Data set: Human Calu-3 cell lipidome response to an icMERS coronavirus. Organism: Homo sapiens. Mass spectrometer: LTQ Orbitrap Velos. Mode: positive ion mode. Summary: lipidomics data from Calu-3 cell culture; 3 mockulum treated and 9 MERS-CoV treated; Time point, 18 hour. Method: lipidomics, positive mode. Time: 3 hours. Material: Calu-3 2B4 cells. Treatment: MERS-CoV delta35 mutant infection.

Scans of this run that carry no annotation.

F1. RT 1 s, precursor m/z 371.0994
[355.0696, 827]
[322.6519, 34]
[299.0627, 56]
[288.3291, 38]
[285.0093, 999]
[281.0489, 113]
[266.9990, 507]
[253.0345, 39]
[241.9283, 33]
[185.8212, 39]
[149.0448, 60]
[122.9299, 34]
[111.0443, 38]

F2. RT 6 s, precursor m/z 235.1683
[232.1844, 56]
[218.0301, 158]
[217.0599, 999]
[209.1499, 56]
[207.0329, 92]
[203.7887, 31]
[200.7804, 30]
[193.1232, 220]
[191.9948, 124]
[191.1302, 39]
[189.1178, 237]
[182.0622, 38]
[181.0193, 31]
[180.0497, 118]
[179.0844, 729]
[177.0222, 143]
[175.1592, 81]
[163.8737, 96]
[162.8155, 139]
[156.9880, 149]
[137.0320, 143]
[135.1198, 62]
[123.1102, 115]
[81.9553, 45]
[57.0379, 95]

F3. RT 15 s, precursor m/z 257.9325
[255.9247, 202]
[249.1470, 87]
[241.1229, 999]
[240.0544, 972]
[238.9423, 395]
[228.8917, 377]
[227.9781, 425]
[226.1292, 678]
[217.0486, 85]
[213.0124, 670]
[198.1328, 884]
[196.0607, 80]
[188.0089, 201]
[172.0005, 358]
[169.0983, 141]
[168.2123, 393]
[156.0685, 272]
[153.1698, 188]
[150.0110, 294]
[62.0492, 80]

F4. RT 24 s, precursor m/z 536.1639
[415.0373, 406]
[359.0236, 107]
[344.9753, 145]
[341.0196, 138]
[326.9650, 129]
[319.7798, 73]
[299.0618, 592]
[297.8182, 64]
[281.0511, 999]
[223.0646, 121]
[221.0845, 192]
[194.1264, 78]
[182.0949, 70]
[162.8443, 63]
[149.0448, 424]
[147.0663, 177]
[104.9111, 66]

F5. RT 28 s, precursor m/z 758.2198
[740.6635, 38]
[739.8444, 86]
[714.0967, 29]
[654.8726, 34]
[583.3465, 37]
[519.3364, 114]
[503.1010, 880]
[429.1805, 435]
[415.1160, 228]
[369.1924, 52]
[355.0916, 96]
[341.0267, 144]
[299.0643, 145]
[295.0861, 98]
[285.1447, 59]
[281.0545, 999]
[269.0000, 27]
[267.0477, 36]

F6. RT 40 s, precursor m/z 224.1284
[211.1359, 195]
[207.9012, 204]
[206.1302, 621]
[198.1136, 283]
[197.0461, 820]
[196.1830, 191]
[189.0087, 127]
[180.7895, 303]
[168.9008, 112]
[167.1231, 407]
[165.1039, 999]
[151.0015, 199]
[126.0879, 119]
[107.9549, 337]
[95.9897, 368]
[58.0043, 643]

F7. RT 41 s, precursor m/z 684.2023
[667.2612, 46]
[652.7853, 22]
[651.2395, 53]
[649.4573, 25]
[625.7275, 22]
[621.4491, 27]
[596.7608, 52]
[564.6213, 33]
[554.6463, 27]
[445.1485, 63]
[430.0918, 31]
[429.1106, 999]
[370.4200, 26]
[356.2060, 35]
[355.0811, 189]
[341.0595, 172]

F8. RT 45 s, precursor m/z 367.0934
[350.2599, 130]
[349.3861, 822]
[341.0654, 146]
[340.1663, 927]
[337.9825, 89]
[331.3162, 124]
[323.8595, 58]
[320.3423, 116]
[313.3784, 93]
[309.0148, 999]
[307.0569, 223]
[284.8762, 56]
[279.2619, 65]
[277.1280, 101]
[265.1282, 62]
[249.1088, 55]
[237.0735, 117]
[227.0275, 67]
[215.1725, 46]
[205.1686, 138]
[201.0290, 60]
[191.2118, 53]
[185.0207, 50]
[169.0905, 74]
[165.0616, 55]
[149.1709, 131]
[121.0821, 67]
[100.0743, 60]

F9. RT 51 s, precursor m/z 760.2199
[743.4073, 153]
[742.6863, 218]
[738.7949, 511]
[725.3217, 250]
[724.2645, 177]
[721.1180, 206]
[693.9515, 328]
[638.9372, 134]
[634.2690, 166]
[587.1197, 229]
[579.0903, 152]
[570.7715, 230]
[505.1616, 999]
[504.1266, 505]
[503.1910, 375]
[447.2831, 141]
[431.0346, 757]
[429.1774, 358]
[416.2221, 234]
[357.0485, 186]
[355.0638, 598]
[341.0250, 178]
[299.1593, 200]
[295.1623, 284]
[281.9658, 614]
[281.0258, 910]
[267.2661, 267]
[249.2269, 156]

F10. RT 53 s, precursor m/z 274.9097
[259.9781, 157]
[258.0909, 324]
[257.1950, 999]
[256.3117, 587]
[234.8598, 203]
[232.9743, 103]
[231.8192, 175]
[216.2543, 275]
[214.8578, 205]
[196.2469, 100]
[191.1103, 172]
[189.8948, 90]
[187.1449, 89]
[185.1269, 188]
[175.2091, 148]
[163.0677, 66]
[161.1803, 178]
[152.9109, 64]
[148.9990, 190]
[147.0532, 123]
[128.8849, 128]
[123.1262, 84]
[71.0034, 157]

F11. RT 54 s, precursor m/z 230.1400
[213.1367, 999]
[195.0463, 101]
[188.1361, 409]
[185.1414, 77]
[184.1541, 110]
[178.0811, 48]
[165.0475, 235]
[158.1364, 98]
[132.9778, 140]
[112.1205, 96]

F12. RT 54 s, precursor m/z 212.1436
[194.9347, 212]
[194.1603, 999]
[184.2353, 359]
[179.0200, 53]
[170.1326, 353]
[167.0485, 93]
[116.0422, 165]
[88.0347, 104]

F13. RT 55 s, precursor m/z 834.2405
[817.3023, 54]
[799.9437, 67]
[793.0247, 57]
[790.4907, 96]
[747.6279, 999]
[746.7847, 79]
[736.8878, 103]
[667.7859, 40]
[649.6433, 120]
[627.7784, 65]
[579.2416, 58]
[574.3196, 63]
[505.2731, 71]
[503.1098, 108]
[491.1567, 83]
[431.2331, 92]
[430.2585, 43]
[357.1690, 281]
[356.2220, 344]
[355.0708, 597]
[341.3168, 31]
[287.2067, 40]
[282.0744, 35]
[281.0754, 283]
[269.0690, 67]
[221.0713, 33]
[207.9729, 46]
[184.1131, 57]

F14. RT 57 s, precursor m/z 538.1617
[521.1915, 999]
[520.0386, 115]
[516.3499, 21]
[505.1235, 375]
[499.8924, 44]
[493.5723, 76]
[475.7838, 58]
[464.4620, 39]
[418.1065, 26]
[399.1145, 57]
[385.1858, 22]
[283.0799, 94]
[281.9946, 25]
[280.9541, 49]

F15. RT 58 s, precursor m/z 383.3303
[367.2321, 167]
[366.1795, 235]
[365.2850, 999]
[357.3221, 129]
[347.0815, 84]
[344.2849, 112]
[340.0616, 254]
[338.9743, 341]
[337.3160, 193]
[328.1712, 77]
[327.1990, 126]
[324.3669, 142]
[322.9380, 310]
[321.0486, 152]
[298.9143, 196]
[295.2604, 94]
[285.0844, 395]
[275.0641, 88]
[253.1575, 150]
[247.2713, 182]
[215.2084, 84]
[213.1096, 75]
[203.2487, 101]
[180.1879, 93]
[164.9821, 209]
[149.0989, 159]
[131.1603, 91]
[93.0962, 172]

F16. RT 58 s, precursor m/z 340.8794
[325.8760, 60]
[325.0396, 53]
[323.8318, 112]
[322.9389, 999]
[314.8907, 138]
[311.8281, 69]
[309.0864, 96]
[297.3398, 130]
[283.0839, 153]
[281.0532, 315]
[267.2093, 37]
[265.1526, 75]
[255.0991, 164]
[252.9156, 39]
[223.0328, 82]
[209.0492, 80]
[206.8293, 38]
[180.8368, 151]
[155.1830, 54]
[149.1354, 94]
[139.0076, 127]
[134.9864, 73]

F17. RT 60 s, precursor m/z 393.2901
[376.0493, 999]
[375.1626, 886]
[366.8284, 291]
[361.4344, 208]
[352.1360, 157]
[349.9772, 156]
[348.8984, 384]
[335.9420, 260]
[335.1397, 366]
[333.0584, 86]
[330.1583, 210]
[310.9812, 211]
[305.1721, 194]
[284.9317, 165]
[281.1456, 412]
[280.1756, 202]
[253.0471, 225]
[241.2605, 249]
[212.0818, 170]
[208.9230, 95]
[177.1253, 158]
[151.0469, 451]
[150.0507, 121]
[149.0936, 176]
[139.1432, 84]
[124.0089, 101]
[123.0063, 134]
[114.0953, 128]

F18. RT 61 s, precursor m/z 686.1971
[670.0388, 24]
[669.1498, 38]
[668.2062, 34]
[661.3750, 100]
[651.4508, 27]
[649.8301, 57]
[642.5787, 73]
[641.7949, 108]
[626.8068, 55]
[623.9171, 37]
[623.1297, 31]
[613.9112, 27]
[601.1241, 48]
[564.7839, 66]
[447.1410, 178]
[431.1052, 999]
[430.2130, 200]
[429.1660, 397]
[399.0334, 77]
[357.2076, 174]
[356.1818, 148]
[355.2340, 86]
[343.1158, 84]
[323.1222, 41]
[310.2092, 48]
[297.1426, 65]
[283.0202, 50]
[221.0069, 27]

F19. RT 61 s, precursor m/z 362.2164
[346.9215, 165]
[345.1144, 999]
[344.3853, 774]
[336.9503, 134]
[326.0913, 198]
[324.9962, 339]
[303.1606, 162]
[299.1717, 266]
[286.8781, 230]
[264.8619, 116]
[259.2501, 291]
[243.0566, 265]
[235.2157, 109]
[157.1428, 79]
[111.0936, 54]

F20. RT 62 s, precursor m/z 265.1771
[249.2500, 44]
[248.2347, 65]
[247.1776, 693]
[237.1436, 50]
[229.2092, 61]
[223.9504, 27]
[223.2457, 76]
[222.0853, 48]
[219.2691, 28]
[209.9947, 31]
[209.1939, 37]
[207.1766, 59]
[206.1169, 999]
[205.2194, 56]
[191.2048, 30]
[187.2179, 47]
[181.1359, 36]
[177.0949, 68]
[175.1412, 26]
[168.1346, 26]
[165.1250, 27]
[153.0746, 28]
[151.1807, 58]
[147.1792, 34]
[137.0362, 97]
[128.0537, 34]
[111.1108, 36]
[109.0809, 27]

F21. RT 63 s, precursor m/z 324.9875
[308.0798, 193]
[307.1882, 999]
[298.8515, 210]
[293.1803, 200]
[289.1329, 340]
[282.9844, 219]
[281.9646, 158]
[280.0650, 100]
[279.2024, 199]
[268.1896, 69]
[265.1361, 221]
[263.9528, 78]
[261.2632, 83]
[249.0701, 123]
[240.9211, 172]
[223.1624, 80]
[219.1285, 94]
[218.0721, 72]
[209.1208, 106]
[197.1493, 166]
[169.1354, 79]
[167.1001, 71]
[164.9159, 153]
[157.0464, 165]
[126.9785, 119]
[123.0780, 222]
[104.9427, 110]
[97.0313, 176]

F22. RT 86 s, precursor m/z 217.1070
[199.8093, 84]
[199.0862, 999]
[176.0719, 81]
[173.8386, 38]
[173.0488, 691]
[157.0561, 42]
[156.0807, 20]
[154.9933, 582]
[130.1496, 53]
[129.0377, 74]
[111.0439, 76]

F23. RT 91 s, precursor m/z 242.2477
[225.1583, 964]
[224.0416, 999]
[222.2733, 64]
[220.0395, 151]
[214.2328, 141]
[207.1325, 226]
[201.8440, 229]
[200.9175, 138]
[199.9336, 164]
[198.9048, 380]
[198.0122, 124]
[197.2510, 50]
[195.1436, 156]
[185.0958, 42]
[184.0186, 155]
[182.1994, 182]
[179.2015, 156]
[168.0829, 136]
[143.0361, 56]
[142.1143, 80]
[128.1561, 38]
[115.1010, 67]
[102.0428, 113]
[87.9291, 93]
[81.0693, 107]

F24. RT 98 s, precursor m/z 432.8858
[423.8016, 82]
[416.2169, 117]
[415.2227, 333]
[406.7860, 26]
[397.0421, 101]
[373.0986, 37]
[370.7806, 88]
[361.2542, 93]
[352.0760, 25]
[347.0075, 29]
[333.3684, 95]
[322.9456, 793]
[321.0323, 999]
[318.9255, 116]
[317.0873, 69]
[302.7850, 76]
[301.2475, 32]
[275.2058, 79]
[247.9030, 25]
[235.0748, 38]
[212.9968, 49]
[211.0328, 36]
[209.1064, 46]
[149.1475, 49]
[141.1578, 70]
[127.0588, 125]

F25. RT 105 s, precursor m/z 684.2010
[675.5925, 47]
[666.2789, 31]
[661.9523, 50]
[641.4447, 29]
[640.3267, 34]
[637.7443, 23]
[626.2435, 31]
[613.3022, 63]
[599.1061, 44]
[597.3632, 33]
[484.0879, 22]
[445.2402, 63]
[429.1475, 999]
[355.1926, 207]
[341.0199, 146]

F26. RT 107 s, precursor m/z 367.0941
[349.9706, 89]
[349.1544, 516]
[341.0296, 70]
[340.0483, 293]
[335.2572, 28]
[331.3754, 190]
[325.1403, 130]
[323.9776, 68]
[309.0259, 999]
[307.1189, 82]
[305.2422, 53]
[291.3022, 28]
[282.9752, 164]
[277.9642, 28]
[266.9492, 51]
[249.1777, 50]
[247.0219, 48]
[242.7853, 67]
[241.0392, 62]
[221.2602, 28]
[195.1085, 29]
[164.8754, 47]
[123.1642, 40]
[122.1213, 23]
[111.1069, 81]

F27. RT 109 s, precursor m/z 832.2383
[815.4510, 38]
[814.4542, 167]
[794.7374, 100]
[755.7413, 36]
[746.9476, 64]
[745.5846, 236]
[712.9662, 24]
[647.6154, 96]
[644.9761, 29]
[642.1987, 23]
[632.4912, 103]
[577.2632, 105]
[503.2076, 303]
[429.0293, 238]
[371.1177, 43]
[355.1059, 999]
[345.0855, 58]
[341.0207, 29]
[299.1008, 173]
[280.9653, 129]
[267.0321, 31]
[250.8094, 52]

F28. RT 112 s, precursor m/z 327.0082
[310.0569, 27]
[309.0209, 161]
[299.1227, 26]
[298.3705, 27]
[297.2394, 43]
[291.2618, 24]
[283.0287, 41]
[267.0868, 48]
[251.9814, 29]
[250.9668, 999]
[245.0985, 32]
[242.1406, 23]
[175.0223, 142]
[165.0537, 54]
[134.9872, 29]
[121.1168, 22]
[107.0106, 24]

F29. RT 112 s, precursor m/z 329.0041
[311.0988, 329]
[303.1396, 33]
[293.1220, 42]
[286.1273, 47]
[285.0472, 28]
[283.3554, 75]
[279.1631, 21]
[255.0891, 93]
[253.0879, 999]
[252.0055, 46]
[251.0888, 549]
[247.2009, 37]
[239.1795, 64]
[209.1354, 97]
[197.2273, 35]
[179.1342, 42]
[175.0037, 182]

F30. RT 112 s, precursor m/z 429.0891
[412.5019, 50]
[411.8934, 36]
[411.1400, 271]
[401.9405, 90]
[386.1056, 29]
[385.0268, 113]
[373.1413, 36]
[371.0290, 30]
[368.9829, 57]
[368.1606, 60]
[367.1333, 30]
[365.8474, 28]
[358.9680, 276]
[348.9297, 22]
[345.1106, 101]
[343.9662, 22]
[342.0333, 159]
[341.0060, 999]
[320.0281, 192]
[318.8968, 913]
[306.9831, 33]
[275.0273, 58]
[270.2308, 60]
[208.9504, 204]
[177.1386, 29]
[172.9011, 28]
[139.0359, 24]
[122.9173, 43]

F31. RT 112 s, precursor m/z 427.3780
[418.9058, 65]
[410.1594, 80]
[409.1560, 64]
[395.1813, 24]
[383.1663, 26]
[364.1330, 41]
[328.8924, 61]
[315.2895, 243]
[297.1962, 66]
[287.1923, 241]
[269.2329, 999]
[203.0382, 46]
[185.0525, 95]
[141.0723, 38]
[128.9579, 94]
[110.9844, 81]
[98.9366, 23]

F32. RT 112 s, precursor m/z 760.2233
[743.6943, 88]
[743.0135, 211]
[742.0323, 179]
[700.4923, 80]
[699.3637, 218]
[689.4863, 79]
[675.4642, 74]
[639.0419, 109]
[606.7173, 105]
[603.2648, 90]
[576.6957, 66]
[505.2209, 999]
[504.2085, 312]
[503.2285, 390]
[458.2554, 77]
[431.1940, 202]
[430.2620, 587]
[429.1672, 156]
[370.7213, 195]
[359.1700, 170]
[357.0151, 145]
[301.3258, 409]
[299.2181, 250]
[283.0157, 266]
[281.9112, 133]
[281.1269, 473]
[267.1378, 74]
[171.0174, 118]

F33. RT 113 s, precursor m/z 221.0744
[221.0735, 999]
[201.7793, 42]
[199.9020, 46]
[194.9370, 40]
[193.1397, 39]
[166.9514, 36]
[128.9535, 60]
[124.9372, 114]
[99.8735, 35]

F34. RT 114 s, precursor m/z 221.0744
[203.9800, 256]
[203.1065, 999]
[193.1021, 302]
[185.0627, 97]
[179.9640, 57]
[178.1718, 88]
[175.2030, 219]
[163.1462, 109]
[161.1176, 356]
[148.1012, 33]
[145.0380, 128]
[124.9321, 75]
[123.0177, 64]
[117.0742, 29]
[105.0188, 226]

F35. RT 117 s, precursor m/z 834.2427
[816.5688, 245]
[791.2681, 158]
[770.1586, 55]
[762.2520, 137]
[747.6450, 999]
[729.7156, 31]
[714.1699, 29]
[649.5914, 210]
[627.6539, 41]
[552.2558, 132]
[550.2485, 88]
[505.1386, 90]
[504.3112, 47]
[503.1262, 81]
[482.8879, 78]
[430.9647, 53]
[429.1035, 81]
[417.0995, 93]
[357.0986, 449]
[356.0914, 501]
[355.0883, 506]
[325.1461, 62]
[286.2888, 74]
[281.0890, 188]
[269.0432, 90]
[267.1830, 129]
[250.9825, 94]
[249.0378, 64]

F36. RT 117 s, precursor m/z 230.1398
[188.1711, 805]
[186.0205, 466]
[184.0778, 900]
[167.0576, 897]
[161.1739, 999]

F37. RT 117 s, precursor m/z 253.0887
[236.1760, 61]
[235.2034, 999]
[223.0862, 37]
[217.1747, 224]
[213.0603, 50]
[209.1244, 28]
[207.2000, 134]
[198.9387, 47]
[197.1002, 172]
[195.0926, 96]
[193.0257, 126]
[189.1351, 48]
[179.0915, 75]
[177.0035, 89]
[175.0623, 50]
[169.0390, 54]
[168.0904, 67]
[165.2112, 74]
[161.1536, 50]
[151.1320, 102]
[147.0380, 37]
[138.8907, 62]
[129.0851, 31]
[123.0619, 29]
[121.0469, 48]
[109.1300, 33]
[83.0698, 75]
[55.0699, 41]

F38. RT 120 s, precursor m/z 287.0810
[269.1404, 586]
[259.2358, 113]
[255.7657, 42]
[246.0103, 68]
[244.0494, 229]
[243.2550, 29]
[241.1823, 97]
[228.8821, 33]
[224.9011, 66]
[223.0032, 73]
[216.0757, 87]
[213.0301, 73]
[191.0797, 50]
[177.0542, 999]
[167.0334, 151]
[157.1007, 40]
[151.1789, 81]
[137.1586, 44]
[135.1272, 61]
[128.9105, 232]
[122.9375, 145]
[118.1559, 107]

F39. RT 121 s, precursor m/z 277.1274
[260.0535, 44]
[259.1406, 999]
[251.1130, 36]
[241.0806, 29]
[237.0087, 66]
[231.0983, 243]
[221.2578, 95]
[219.0772, 46]
[217.0413, 134]
[207.1136, 132]
[203.1280, 345]
[195.9638, 123]
[176.9950, 41]
[174.9904, 40]
[164.8317, 25]
[140.9573, 44]

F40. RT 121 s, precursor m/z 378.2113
[360.8700, 999]
[360.2025, 777]
[352.0009, 275]
[346.2842, 549]
[343.4138, 255]
[318.9176, 620]
[315.2340, 191]
[307.0750, 650]
[300.0220, 770]
[293.0855, 874]
[292.1696, 442]
[281.9914, 286]
[279.9844, 365]
[278.9902, 227]
[272.2221, 270]
[267.3043, 355]
[262.1607, 753]
[256.8106, 770]
[245.0103, 155]
[226.8976, 262]
[168.0849, 386]
[151.1125, 624]
[138.9889, 178]
[122.9732, 547]
[113.9812, 135]
[108.0551, 262]
[99.0362, 401]

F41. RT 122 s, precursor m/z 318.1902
[300.9335, 999]
[299.9873, 852]
[290.1082, 39]
[276.8686, 102]
[275.0660, 247]
[273.2176, 339]
[258.8529, 153]
[255.1114, 74]
[243.0726, 54]
[221.0339, 144]
[214.9386, 143]
[208.9458, 221]
[191.0224, 109]
[186.0730, 49]
[165.0346, 84]
[164.0695, 33]
[155.1714, 151]
[153.0214, 68]
[149.0878, 54]
[115.0300, 122]
[61.0495, 56]

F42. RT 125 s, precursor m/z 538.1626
[532.4471, 54]
[521.0758, 999]
[505.2234, 149]
[504.5860, 29]
[481.2764, 62]
[478.1947, 38]
[452.9395, 54]
[292.2627, 45]
[283.0720, 112]
[282.1975, 30]
[281.1413, 52]

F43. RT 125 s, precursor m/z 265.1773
[247.2092, 725]
[237.1212, 27]
[233.1094, 26]
[229.1417, 164]
[224.2005, 31]
[222.2122, 92]
[221.0647, 49]
[219.1580, 133]
[211.2515, 40]
[207.1458, 150]
[206.1061, 999]
[193.1270, 77]
[183.0364, 76]
[181.1292, 31]
[177.0580, 56]
[176.0260, 25]
[155.0475, 37]
[151.1191, 78]
[149.1342, 99]
[133.0450, 23]
[124.9969, 27]
[114.9905, 50]
[112.9599, 22]
[97.0944, 29]
[67.0671, 23]

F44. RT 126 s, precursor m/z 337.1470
[320.9180, 45]
[319.1362, 999]
[301.2018, 30]
[296.1729, 89]
[295.0788, 56]
[292.9928, 95]
[279.9891, 41]
[279.0988, 402]
[277.2972, 154]
[275.0162, 41]
[272.9503, 90]
[262.7783, 23]
[261.2512, 89]
[225.1464, 71]
[183.1856, 69]
[164.8436, 52]
[163.1134, 83]
[150.0277, 101]
[137.0911, 81]
[133.9051, 25]
[128.9098, 91]

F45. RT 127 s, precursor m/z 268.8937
[251.2651, 999]
[240.9230, 90]
[233.2179, 149]
[223.0245, 66]
[221.2458, 40]
[211.2131, 40]
[205.2417, 101]
[187.0654, 50]
[165.0090, 36]
[149.0984, 31]
[129.0367, 155]

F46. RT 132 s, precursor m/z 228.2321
[212.0739, 102]
[211.0748, 814]
[210.2400, 999]
[202.0323, 93]
[200.2452, 109]
[175.0914, 524]
[174.0826, 65]
[169.8637, 77]
[164.1673, 109]
[153.1270, 52]
[151.0890, 186]
[144.0883, 178]
[137.9997, 129]
[123.1638, 190]
[102.0078, 76]
[88.0808, 92]

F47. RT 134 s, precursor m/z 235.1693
[219.0555, 29]
[218.0663, 114]
[217.1314, 999]
[199.0806, 41]
[191.9248, 75]
[179.2161, 291]
[176.2100, 34]
[175.0873, 260]
[161.0524, 102]
[153.0840, 50]
[147.0756, 42]
[139.1716, 48]
[133.0072, 73]
[129.1472, 77]
[123.0281, 85]

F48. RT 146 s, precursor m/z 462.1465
[445.1833, 999]
[444.5381, 151]
[433.3008, 55]
[429.2664, 30]
[420.7845, 25]
[419.1105, 32]
[406.3835, 33]
[405.2557, 61]
[402.8051, 111]
[399.2331, 33]
[381.2720, 39]
[364.9754, 20]
[340.8517, 31]
[302.1963, 22]
[225.1556, 28]
[162.0306, 20]
[109.0668, 32]

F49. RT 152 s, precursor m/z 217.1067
[200.0685, 114]
[199.1115, 770]
[189.0818, 50]
[176.8264, 81]
[176.0157, 53]
[175.0756, 24]
[174.0888, 97]
[173.1190, 999]
[161.1688, 105]
[159.0410, 59]
[157.1350, 34]
[156.0328, 39]
[155.0772, 619]
[115.0382, 40]
[111.0391, 215]
[105.9892, 23]

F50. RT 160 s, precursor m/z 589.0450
[581.4322, 74]
[580.7427, 183]
[578.3824, 51]
[572.0820, 139]
[571.3187, 174]
[562.0342, 58]
[554.4422, 43]
[545.0530, 87]
[539.6890, 36]
[533.4610, 35]
[531.2930, 62]
[529.2870, 32]
[525.8762, 37]
[491.3159, 59]
[489.1942, 37]
[459.9632, 85]
[454.3434, 29]
[448.9994, 54]
[427.0147, 999]
[425.7794, 36]
[404.3483, 88]
[395.0448, 32]
[377.1837, 38]
[347.0060, 50]
[323.1170, 40]
[255.1223, 72]
[173.8352, 32]
[156.8465, 32]

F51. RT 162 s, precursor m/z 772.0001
[763.5879, 118]
[755.4989, 314]
[754.4229, 482]
[753.4893, 72]
[743.5929, 70]
[737.8480, 263]
[736.3993, 72]
[728.2525, 56]
[727.3939, 61]
[726.4601, 81]
[712.3991, 62]
[710.5960, 150]
[691.7370, 81]
[689.3348, 120]
[674.8901, 85]
[674.0959, 999]
[673.2622, 203]
[650.1867, 98]
[648.5333, 97]
[647.0973, 88]
[568.9875, 100]
[555.3619, 133]
[506.3939, 144]
[505.4413, 133]
[438.3101, 54]
[369.1482, 234]
[221.0208, 80]
[181.9034, 53]
